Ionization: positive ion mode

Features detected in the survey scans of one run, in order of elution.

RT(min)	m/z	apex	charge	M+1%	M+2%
11.35	336.263	1.7e1	-	-	-
11.36	143.956	4.3e1	-	-	-
11.37	115.962	3.1e1	-	-	-
11.37	111.982	1.9e1	-	-	-
11.37	259.200	2.6e1	-	-	-
11.37	559.157	2.5e1	-	-	-
11.38	452.238	2.5e1	-	-	-
11.38	467.128	1.7e1	-	-	-
11.38	1353.100	1.5e1	-	-	-
11.39	500.265	3.2e1	-	-	-
11.39	601.251	1.8e1	-	-	-
11.40	184.983	3.0e1	-	-	-
11.40	529.234	2.9e1	-	-	-
11.41	259.203	2.5e1	-	-	-
11.42	113.962	6.3e1	-	-	-
11.42	636.181	1.1e1	-	-	-
11.42	141.956	4.7e1	-	-	-
11.42	412.196	2.1e1	-	-	-
11.42	507.257	1.9e1	-	-	-
11.42	240.091	1.5e1	-	-	-
11.43	452.231	4.5e1	-	-	-
11.43	287.622	3.2e1	-	-	-
11.44	229.042	2.0e1	-	-	-
11.44	337.277	1.6e1	-	-	-
11.45	488.231	5.6e1	-	-	-
11.45	142.979	1.4e1	-	-	-
11.45	113.009	1.3e1	-	-	-
11.46	542.308	6.9e1	-	-	-
11.46	128.950	3.8e1	-	-	-
11.46	453.235	1.7e1	-	-	-
11.46	243.883	1.5e1	-	-	-
11.47	542.301	6.7e1	-	-	-
11.47	633.185	3.6e1	1	41	-
11.47	558.160	3.1e1	-	-	-
11.47	982.520	1.2e1	-	-	-
11.47	489.244	3.2e1	-	-	-
11.48	139.988	3.7e1	-	-	-
11.48	563.170	1.5e1	-	-	-
11.48	571.212	1.5e1	-	-	-
11.48	572.228	1.2e1	-	-	-
11.49	543.297	2.5e1	-	-	-
11.49	515.307	1.3e1	-	-	-
11.50	532.338	5.0e1	-	-	-
11.50	619.256	2.7e1	-	-	-
11.50	546.342	2.7e1	-	-	-
11.50	140.990	2.0e1	-	-	-
11.50	571.230	1.7e1	-	-	-
11.51	243.200	1.4e1	-	-	-
11.52	619.238	3.5e1	-	-	-
11.52	117.957	1.2e1	-	-	-
11.53	470.225	3.4e1	-	-	-
11.53	533.344	1.9e1	-	-	-
11.53	169.971	1.3e1	-	-	-
11.53	354.267	5.4e1	-	-	-
11.53	286.115	1.4e1	-	-	-
11.53	240.098	1.2e1	-	-	-
11.54	186.958	4.1e1	-	-	-
11.54	337.264	3.1e1	-	-	-
11.55	334.242	2.1e1	-	-	-
11.56	528.233	2.5e1	-	-	-
11.57	261.216	3.9e1	-	-	-
11.57	111.978	1.7e1	-	-	-
11.57	157.078	1.5e1	-	-	-
11.57	581.260	1.4e1	-	-	-
11.58	597.287	2.0e1	-	-	-
11.58	500.260	1.5e1	-	-	-
11.58	467.123	1.4e1	-	-	-
11.58	355.268	1.2e1	-	-	-
11.58	505.239	3.4e1	-	-	-
11.58	569.205	2.3e1	-	-	-
11.58	100.009	1.4e1	-	-	-
11.59	500.270	1.5e1	-	-	-
11.59	560.158	1.2e1	-	-	-
11.63	488.234	4.8e1	-	-	-
11.63	580.274	3.2e1	-	-	-
11.63	508.272	1.3e1	-	-	-
11.64	112.513	2.3e1	-	-	-
11.64	633.176	2.0e1	-	-	-
11.64	597.297	2.4e1	-	-	-
11.64	559.159	2.3e1	-	-	-
11.65	259.200	2.3e1	-	-	-
11.65	497.312	1.7e1	-	-	-
11.65	101.067	1.2e1	-	-	-
11.66	140.987	2.2e1	-	-	-
11.67	141.956	6.0e1	-	-	-
11.67	561.165	2.3e1	-	-	-
11.67	337.270	2.3e1	-	-	-
11.67	125.963	1.3e1	-	-	-
11.67	158.007	1.2e1	-	-	-
11.67	571.240	1.2e1	-	-	-
11.68	279.227	5.7e1	-	-	-
11.68	527.227	5.7e1	-	-	-
11.68	159.961	1.2e1	-	-	-
11.69	113.961	4.9e1	-	-	-
11.69	568.222	2.8e1	-	-	-
11.69	635.197	2.6e1	-	-	-
11.69	142.985	1.5e1	-	-	-
11.69	634.194	1.2e1	-	-	-
11.69	243.206	1.4e1	-	-	-
11.70	542.317	4.5e1	-	-	-
11.70	412.205	1.6e1	-	-	-
11.71	186.958	4.8e1	-	-	-
11.72	529.245	4.4e1	-	-	-
11.72	354.271	4.1e1	-	-	-
11.74	182.969	3.2e1	-	-	-
11.74	452.240	2.6e1	-	-	-
11.74	117.957	1.7e1	-	-	-
11.75	471.235	3.1e1	-	-	-
11.75	635.188	2.8e1	-	-	-
11.75	1102.523	1.7e1	-	-	-
11.75	243.885	1.2e1	-	-	-
11.76	141.959	6.0e1	-	-	-
11.76	579.266	5.8e1	-	-	-
11.76	139.986	5.1e1	-	-	-
11.76	130.964	2.4e1	-	-	-
11.77	111.517	3.2e1	-	-	-
11.77	1104.245	1.5e1	-	-	-
11.78	101.011	1.3e1	-	-	-
11.79	261.218	3.0e1	-	-	-
11.79	140.992	2.6e1	-	-	-
11.79	1103.546	1.4e1	-	-	-
11.79	632.165	1.3e1	-	-	-
11.80	507.258	5.1e1	-	-	-
11.80	497.333	4.4e1	-	-	-
11.81	101.071	1.5e1	-	-	-
11.83	279.230	4.1e1	-	-	-
11.84	529.235	3.6e1	-	-	-
11.85	141.955	5.4e1	-	-	-
11.85	337.259	1.7e1	-	-	-
11.86	258.889	1.3e1	-	-	-
11.87	241.876	2.8e1	-	-	-
11.88	157.084	1.4e1	-	-	-
11.88	144.976	1.3e1	-	-	-
11.89	186.957	3.9e1	-	-	-
11.90	110.016	4.3e1	-	-	-
11.90	115.961	2.7e1	-	-	-
11.91	128.949	3.1e1	-	-	-
11.91	523.269	2.7e1	-	-	-
11.91	1102.785	1.1e1	2	114	-
11.92	111.515	3.0e1	-	-	-
11.92	467.354	1.7e1	-	-	-
11.92	111.981	1.4e1	-	-	-
11.94	111.518	3.0e1	-	-	-
11.94	528.397	2.5e1	1	36	-
11.94	291.241	2.2e1	-	-	-
11.95	507.252	3.9e1	-	-	-
11.95	100.012	1.7e1	-	-	-
11.95	101.067	1.3e1	-	-	-
11.96	484.369	4.5e1	-	-	-
11.96	379.296	4.2e1	-	-	-
11.97	440.342	3.6e1	-	-	-
11.97	402.278	3.0e1	-	-	-
11.97	498.387	1.4e1	-	-	-
11.97	440.349	4.4e1	-	-	-
11.97	182.962	3.9e1	-	-	-
11.97	533.359	1.9e1	-	-	-
11.98	445.302	7.1e1	1	33	-
11.99	137.961	1.4e1	-	-	-
11.99	157.080	1.3e1	-	-	-
12.00	459.320	2.1e1	-	-	-
12.00	145.957	1.4e1	-	-	-
12.01	140.993	3.2e1	-	-	-
12.02	125.969	1.2e1	-	-	-
12.02	139.983	5.5e1	-	-	-
12.02	143.955	4.1e1	-	-	-
12.02	396.329	3.0e1	-	-	-
12.02	597.291	2.9e1	-	-	-
12.02	424.349	1.8e1	-	-	-
12.02	169.977	1.7e1	-	-	-
12.04	579.277	6.2e1	-	-	-
12.04	184.983	4.5e1	-	-	-
12.04	415.298	3.6e1	1	34	-
12.04	484.383	3.1e1	-	-	-
12.04	471.235	2.6e1	-	-	-
12.05	533.342	1.7e1	-	-	-
12.05	101.503	1.4e1	-	-	-
12.05	101.069	1.3e1	-	-	-
12.06	436.264	1.2e1	-	-	-
12.07	113.962	6.1e1	-	-	-
12.07	560.183	1.3e1	-	-	-
12.08	579.287	6.1e1	-	-	-
12.08	115.962	3.2e1	-	-	-
12.08	140.959	1.8e1	-	-	-
12.09	186.958	3.7e1	-	-	-
12.09	241.883	3.1e1	-	-	-
12.09	165.984	1.6e1	-	-	-
12.10	157.083	1.6e1	-	-	-
12.10	147.960	1.1e1	-	-	-
12.11	145.955	1.9e1	-	-	-
12.11	269.211	1.4e1	-	-	-
12.11	503.344	1.2e1	-	-	-
12.12	459.311	2.3e1	-	-	-
12.13	579.277	5.9e1	1	31	-
12.13	327.245	3.6e1	-	-	-
12.13	446.312	1.5e1	-	-	-
12.13	100.009	1.5e1	-	-	-
12.13	619.273	1.7e1	-	-	-
12.14	113.015	2.7e1	-	-	-
12.14	137.965	1.2e1	-	-	-
12.15	241.875	2.5e1	-	-	-
12.16	455.284	2.1e1	-	-	-
12.17	277.171	2.0e1	-	-	-
12.18	336.297	2.3e1	-	-	-
12.18	243.882	2.1e1	-	-	-
12.18	112.962	1.3e1	-	-	-
12.19	313.226	5.3e1	-	-	-
12.19	379.304	2.7e1	-	-	-
12.19	141.956	6.2e1	-	-	-
12.20	396.330	2.0e1	-	-	-
12.21	327.242	3.6e1	-	-	-
12.22	110.017	3.9e1	-	-	-
12.22	423.329	2.5e1	-	-	-
12.22	101.065	1.2e1	-	-	-
12.23	138.970	1.6e1	-	-	-
12.24	371.273	4.7e1	-	-	-
12.24	241.883	3.3e1	-	-	-
12.25	349.287	2.2e1	-	-	-
12.26	111.518	3.5e1	-	-	-
12.27	128.948	3.1e1	-	-	-
12.28	619.273	1.4e1	-	-	-
12.29	112.517	2.4e1	-	-	-
12.29	117.956	1.9e1	-	-	-
12.29	142.988	1.6e1	-	-	-
12.30	139.986	5.9e1	-	-	-
12.30	100.006	1.8e1	-	-	-
12.32	141.955	6.6e1	-	-	-
12.32	223.983	2.2e1	-	-	-
12.32	101.070	1.3e1	-	-	-
12.33	158.961	6.1e1	-	-	-
12.33	130.962	2.3e1	-	-	-
12.34	518.315	1.6e1	-	-	-
12.35	579.288	5.2e1	-	-	-
12.35	165.984	2.6e1	-	-	-
12.35	142.986	1.4e1	-	-	-
12.36	184.982	4.8e1	-	-	-
12.39	111.519	4.4e1	-	-	-
12.41	111.979	1.7e1	-	-	-
12.42	110.015	3.7e1	-	-	-
12.42	140.954	2.1e1	-	-	-
12.42	480.295	1.6e1	-	-	-
12.45	157.078	1.3e1	-	-	-
12.46	158.958	6.4e1	-	-	-
12.47	111.979	1.8e1	-	-	-
12.47	101.068	1.7e1	-	-	-
12.48	241.888	3.3e1	-	-	-
12.48	138.973	2.0e1	-	-	-
12.50	112.514	3.1e1	-	-	-
12.50	101.506	1.4e1	-	-	-
12.51	141.983	3.1e1	-	-	-
12.52	182.963	4.3e1	-	-	-
12.52	258.896	1.2e1	-	-	-
12.53	141.959	5.4e1	-	-	-
12.53	113.012	2.8e1	-	-	-
12.53	128.949	2.8e1	-	-	-
12.53	313.907	1.4e1	-	-	-
12.54	100.010	1.9e1	-	-	-
12.56	184.981	5.6e1	-	-	-
12.56	111.520	3.9e1	-	-	-
12.56	243.884	2.2e1	-	-	-
12.57	158.960	5.9e1	-	-	-
12.57	523.350	3.3e1	-	-	-
12.57	429.309	1.6e1	-	-	-
12.58	110.016	3.8e1	-	-	-
12.58	140.993	3.6e1	-	-	-
12.59	143.957	5.1e1	-	-	-
12.60	245.878	1.4e1	-	-	-
12.63	301.139	2.8e1	-	-	-
12.64	512.416	1.8e1	-	-	-
12.65	301.130	2.9e1	-	-	-
12.67	112.959	1.3e1	-	-	-
12.68	523.341	3.0e1	-	-	-
12.68	468.384	2.2e1	-	-	-
12.69	100.007	2.0e1	-	-	-
12.70	145.952	2.7e1	-	-	-
12.71	117.955	1.5e1	-	-	-
12.71	130.963	1.3e1	-	-	-
12.72	241.880	3.5e1	-	-	-
12.72	154.971	2.7e1	-	-	-
12.73	531.262	1.9e1	-	-	-
12.73	517.362	1.7e1	-	-	-
12.73	125.965	1.3e1	-	-	-
12.74	284.907	1.5e1	-	-	-
12.75	144.979	1.3e1	-	-	-
12.76	337.266	4.3e1	-	-	-
12.76	101.069	1.6e1	-	-	-
12.76	245.871	1.2e1	-	-	-
12.77	489.267	1.4e1	-	-	-
12.78	157.084	2.0e1	-	-	-
12.78	142.986	1.8e1	-	-	-
12.78	112.960	1.4e1	-	-	-
12.79	509.271	1.7e1	-	-	-
12.79	101.004	1.2e1	-	-	-
12.79	141.961	6.5e1	-	-	-
12.79	115.963	3.9e1	-	-	-
12.79	165.985	3.6e1	-	-	-
12.82	182.964	5.0e1	-	-	-
12.82	473.339	2.9e1	-	-	-
12.82	258.887	1.3e1	-	-	-
12.83	429.316	4.9e1	-	-	-
12.83	154.966	3.4e1	-	-	-
12.83	142.982	2.4e1	-	-	-
12.84	337.272	5.0e1	-	-	-
12.84	531.251	2.6e1	-	-	-
12.84	128.952	1.9e1	-	-	-
12.84	114.015	1.3e1	-	-	-
12.84	110.015	3.6e1	-	-	-
12.84	128.947	3.2e1	-	-	-
12.85	140.951	2.9e1	-	-	-
12.85	407.322	1.3e1	-	-	-
12.85	143.066	1.2e1	-	-	-
12.88	385.284	4.3e1	-	-	-
12.88	130.963	1.6e1	-	-	-
12.89	111.977	1.4e1	-	-	-
12.90	113.012	2.5e1	-	-	-
12.90	531.269	2.2e1	-	-	-
12.90	112.969	1.5e1	-	-	-
12.90	144.980	1.2e1	-	-	-
12.91	141.957	5.2e1	-	-	-
12.92	363.314	1.6e1	-	-	-
12.94	337.266	4.4e1	-	-	-
12.94	178.988	1.4e1	-	-	-
12.95	184.984	5.6e1	-	-	-
12.95	158.957	4.8e1	-	-	-
12.95	145.955	2.7e1	-	-	-
12.97	895.504	2.3e1	-	-	-
12.97	101.505	1.7e1	-	-	-
12.98	117.956	2.0e1	-	-	-
12.98	101.007	1.3e1	-	-	-
12.99	125.969	1.7e1	-	-	-
13.01	243.879	4.1e1	-	-	-
13.01	385.291	4.1e1	-	-	-
13.02	124.956	1.1e1	-	-	-
13.03	140.992	4.8e1	-	-	-
13.03	223.986	3.1e1	-	-	-
13.03	154.963	2.5e1	-	-	-
13.03	157.081	1.9e1	-	-	-
13.04	165.983	2.9e1	-	-	-
13.04	465.207	1.7e1	-	-	-
13.04	896.466	1.1e1	-	-	-
13.05	143.959	6.3e1	-	-	-
13.05	144.973	1.5e1	-	-	-
13.05	125.965	1.4e1	-	-	-
13.06	549.403	1.8e1	-	-	-
13.06	149.986	1.4e1	-	-	-
13.06	531.395	3.7e1	-	-	-
13.06	241.882	3.6e1	-	-	-
13.06	509.281	1.3e1	-	-	-
13.07	111.517	4.9e1	-	-	-
13.08	895.482	3.4e1	-	-	-
13.08	151.970	1.1e1	-	-	-
13.09	158.957	3.8e1	-	-	-
13.09	137.963	1.8e1	-	-	-
13.10	465.707	1.3e1	-	-	-
13.12	128.951	2.1e1	-	-	-
13.12	532.385	1.3e1	-	-	-
13.13	101.068	2.0e1	-	-	-
13.15	144.980	1.6e1	-	-	-
13.15	873.497	1.2e1	-	-	-
13.16	241.875	4.2e1	-	-	-
13.16	100.010	1.8e1	-	-	-
13.17	145.953	2.6e1	-	-	-
13.17	101.006	1.2e1	-	-	-
13.19	112.515	3.4e1	-	-	-
13.19	140.948	1.9e1	-	-	-
13.20	100.006	1.7e1	-	-	-
13.20	125.962	1.6e1	-	-	-
13.21	140.993	3.8e1	-	-	-
13.21	284.908	1.5e1	-	-	-
13.21	128.953	1.5e1	-	-	-
13.23	184.979	5.8e1	-	-	-
13.23	158.961	3.5e1	-	-	-
13.23	113.012	3.2e1	-	-	-
13.23	157.078	1.8e1	-	-	-
13.24	138.972	1.7e1	-	-	-
13.25	153.955	1.4e1	-	-	-
13.26	243.877	3.2e1	-	-	-
13.27	165.981	3.3e1	-	-	-
13.28	243.881	3.3e1	-	-	-
13.28	144.976	1.6e1	-	-	-
13.28	313.891	1.3e1	-	-	-
13.28	125.971	1.2e1	-	-	-
13.29	241.879	5.2e1	-	-	-
13.31	128.947	1.7e1	-	-	-
13.31	506.249	1.3e1	-	-	-
13.33	143.957	6.5e1	-	-	-
13.33	145.948	2.7e1	-	-	-
13.33	457.234	1.4e1	-	-	-
13.34	531.259	3.0e1	1	37	-
13.34	144.983	1.7e1	-	-	-
13.35	158.958	3.7e1	-	-	-
13.35	142.986	1.9e1	-	-	-
13.37	143.955	5.6e1	-	-	-
13.37	178.986	1.3e1	-	-	-
13.38	505.238	4.9e1	-	-	-
13.39	509.281	3.0e1	-	-	-
13.39	145.954	3.0e1	-	-	-
13.39	157.080	1.9e1	-	-	-
13.39	491.266	3.9e1	-	-	-
13.39	140.952	2.5e1	-	-	-
13.39	539.177	2.3e1	-	-	-
